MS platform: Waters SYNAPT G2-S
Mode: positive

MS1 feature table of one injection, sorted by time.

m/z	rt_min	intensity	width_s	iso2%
301.180	6.78	1.1e3	29	-
335.184	6.78	1.0e3	69	-
221.117	6.78	8.2e2	25	-
495.219	6.78	8.1e2	49	-
337.199	6.78	7.6e2	29	-
191.143	6.78	7.6e2	49	-
267.159	6.78	7.0e2	32	-
413.265	6.86	2.3e3	123	-
457.179	6.86	2.3e3	29	-
409.220	6.86	2.3e3	20	-
161.133	6.86	1.9e3	71	-
365.193	6.86	1.8e3	29	-
347.184	6.86	1.7e3	20	-
391.208	6.86	1.5e3	46	-
421.219	6.86	1.3e3	20	-
539.279	6.86	1.2e3	46	-
419.240	6.86	1.2e3	32	-
144.992	6.86	1.1e3	29	-
163.148	6.86	1.0e3	65	-
447.292	6.86	1.0e3	36	-
261.185	6.86	1.0e3	20	-
373.198	6.86	9.3e2	49	-
383.205	6.86	7.3e2	20	-
483.223	6.86	6.6e2	41	-
149.133	6.92	2.0e3	49	-
405.263	6.92	1.6e3	20	-
381.314	6.92	1.1e3	24	-
519.220	7.00	2.1e3	37	-
379.210	7.00	1.7e3	86	-
232.997	7.00	1.7e3	98	-
523.249	7.00	1.5e3	20	-
459.197	7.00	1.4e3	17	-
325.161	7.00	1.2e3	17	-
231.174	7.00	8.9e2	37	-
291.159	7.00	8.9e2	24	-
263.200	7.00	8.4e2	36	-
384.274	7.06	2.4e3	17	-
377.229	7.06	1.6e3	41	-
277.216	7.06	1.4e3	73	-
517.238	7.06	1.4e3	20	-
523.286	7.06	1.3e3	17	-
321.242	7.06	6.7e2	37	-
481.239	7.06	4.8e2	25	-
464.282	7.14	6.3e2	20	-
229.196	7.14	5.2e2	28	-
117.960	7.19	9.4e2	72	-
455.265	7.19	6.6e2	20	-
185.115	7.19	5.0e2	36	-
465.283	7.19	3.8e2	20	-
533.309	7.25	2.1e3	20	-
491.260	7.25	1.1e3	15	-
339.178	7.25	1.1e3	28	-
141.984	7.33	1.4e3	154	-
495.255	7.33	1.2e3	54	-
346.200	7.33	1.1e3	28	-
293.212	7.33	7.2e2	28	-
143.959	7.33	3.4e2	87	-
441.184	7.39	7.6e2	21	-
291.156	7.39	7.6e2	20	-
221.155	7.39	5.2e2	40	-
149.024	7.47	7.2e2	23	-
301.140	7.47	6.1e2	28	-
347.219	7.47	4.2e2	28	-
305.210	7.47	3.8e2	56	-
379.246	7.53	2.6e2	28	-
491.260	7.66	1.6e3	12	-
112.967	7.66	3.1e2	77	-
143.981	7.66	2.9e2	48	-
367.209	7.72	2.4e3	15	-
100.957	7.72	1.7e3	133	-
447.235	7.72	1.4e3	15	-
184.886	7.72	5.0e2	44	-
301.079	7.72	3.1e2	36	-
507.288	7.72	2.8e2	20	-
167.056	7.72	1.8e2	28	-
115.964	7.80	1.9e3	129	-
216.923	7.80	2.3e2	36	-
291.159	7.80	1.9e2	24	-
289.124	7.80	1.8e2	36	-
167.081	7.80	1.7e2	43	-
235.167	7.85	7.3e2	28	-
290.074	7.85	1.8e2	28	-
124.965	7.93	1.1e3	120	-
121.029	7.93	9.4e2	23	-
149.060	7.93	8.3e2	28	-
174.129	7.93	7.0e2	16	-
280.097	7.93	4.0e2	28	-
488.280	7.93	4.0e2	31	-
268.265	7.93	3.9e2	36	-
303.192	7.93	2.3e2	33	-
510.261	7.93	2.2e2	39	-
337.235	7.99	2.1e3	16	-
293.208	7.99	9.1e2	23	-
186.186	7.99	8.2e2	16	-
220.111	7.99	4.1e2	44	-
414.265	7.99	3.3e2	40	-
301.164	7.99	2.8e2	39	-
385.180	7.99	2.6e2	24	-
167.987	7.99	2.5e2	52	-
142.984	7.99	2.2e2	44	-
